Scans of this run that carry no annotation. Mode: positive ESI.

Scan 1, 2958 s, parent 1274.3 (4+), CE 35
{1161.2, 103}, {1165.3, 268}, {1201.8, 999}, {1202.8, 35}, {1207.8, 37}, {1238.0, 46}, {1250.5, 177}, {1256.2, 36}, {1377.5, 116}, {1426.2, 265}, {1431.5, 145}, {1480.3, 685}, {1553.4, 36}, {1602.1, 62}

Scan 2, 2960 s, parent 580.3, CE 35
{237.1, 241}, {336.2, 94}, {348.2, 121}, {352.2, 101}, {451.3, 127}, {463.1, 288}, {481.2, 531}, {509.3, 110}, {534.2, 230}, {535.2, 202}, {552.3, 999}, {561.3, 135}, {562.2, 712}, {563.2, 149}

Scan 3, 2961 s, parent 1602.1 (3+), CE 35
{1377.4, 490}, {1425.9, 279}, {1431.7, 345}, {1480.2, 242}, {1499.1, 344}, {1547.4, 249}, {1548.1, 411}, {1552.6, 197}, {1553.6, 999}, {1555.6, 172}, {1802.1, 874}, {1803.0, 210}, {1874.9, 367}, {1875.5, 421}

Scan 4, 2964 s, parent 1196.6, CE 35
{469.2, 51}, {710.5, 999}, {825.5, 39}, {922.5, 49}, {1052.6, 34}, {1131.7, 35}, {1134.6, 103}, {1148.7, 37}, {1160.7, 57}, {1161.8, 81}, {1166.7, 51}, {1178.0, 102}, {1178.8, 586}, {1179.7, 437}

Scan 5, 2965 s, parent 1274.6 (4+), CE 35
{1033.5, 25}, {1124.9, 49}, {1161.4, 96}, {1165.3, 242}, {1201.9, 999}, {1237.8, 33}, {1250.6, 180}, {1256.7, 28}, {1377.5, 73}, {1426.4, 250}, {1431.7, 170}, {1480.4, 595}, {1553.5, 29}, {1602.1, 67}

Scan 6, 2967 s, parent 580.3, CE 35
{237.1, 284}, {336.3, 157}, {352.2, 132}, {355.2, 123}, {451.1, 154}, {463.3, 301}, {481.2, 594}, {534.3, 270}, {535.3, 165}, {551.4, 160}, {552.3, 999}, {561.5, 207}, {562.3, 762}, {563.3, 147}

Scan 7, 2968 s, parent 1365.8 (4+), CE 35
{1161.3, 43}, {1201.9, 162}, {1216.2, 46}, {1250.6, 145}, {1252.5, 76}, {1256.6, 229}, {1293.2, 812}, {1294.4, 44}, {1480.3, 40}, {1499.3, 107}, {1548.1, 352}, {1553.5, 222}, {1602.1, 999}, {1699.0, 64}

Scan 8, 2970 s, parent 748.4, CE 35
{481.3, 151}, {534.3, 308}, {552.3, 103}, {562.3, 113}, {580.3, 999}, {603.3, 407}, {631.4, 783}, {648.8, 92}, {649.5, 339}, {702.3, 296}, {712.0, 89}, {720.4, 563}, {729.7, 188}, {730.3, 709}

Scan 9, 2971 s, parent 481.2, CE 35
{164.1, 80}, {209.1, 328}, {237.1, 999}, {252.1, 157}, {343.2, 76}, {344.2, 134}, {348.1, 353}, {366.3, 156}, {445.1, 93}, {453.3, 112}, {461.0, 81}, {462.4, 308}, {463.2, 650}, {464.2, 153}

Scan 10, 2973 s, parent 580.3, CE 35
{237.1, 242}, {336.3, 93}, {348.1, 97}, {352.2, 125}, {451.3, 113}, {463.2, 260}, {481.2, 442}, {509.2, 112}, {534.3, 223}, {535.4, 131}, {552.3, 999}, {561.6, 186}, {562.3, 642}, {563.2, 136}

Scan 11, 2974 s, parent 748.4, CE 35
{463.3, 79}, {481.3, 102}, {534.2, 301}, {562.1, 117}, {580.3, 999}, {603.3, 480}, {631.4, 765}, {649.3, 609}, {702.2, 306}, {703.3, 126}, {711.9, 93}, {720.4, 569}, {729.5, 180}, {730.4, 841}

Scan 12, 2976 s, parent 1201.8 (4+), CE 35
{1124.7, 244}, {1128.9, 226}, {1134.3, 866}, {1141.6, 331}, {1157.8, 201}, {1161.3, 210}, {1162.1, 195}, {1165.5, 450}, {1183.8, 557}, {1184.7, 445}, {1250.5, 245}, {1426.3, 513}, {1431.7, 414}, {1480.4, 999}

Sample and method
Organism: Homo sapiens
MS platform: Thermo LTQ XL
Study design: In-gel proteomic characterization of pooled exercise-induced sweat to deepen coverage of the sweat protein content. Pooled sweat was separated on two SDS-PAGE gels with different loading (peptide-based vs protein-based), and gel slices were analysed.
Sample: fraction: gel slice 3; treatment: exercise on treadmill; method: gel loaded with 175ug_Peptide; material: sweat; chromatography: Reversed phase; Easy-Spray PepMap 50µm x 150µm, 100Å, 2µm
Study: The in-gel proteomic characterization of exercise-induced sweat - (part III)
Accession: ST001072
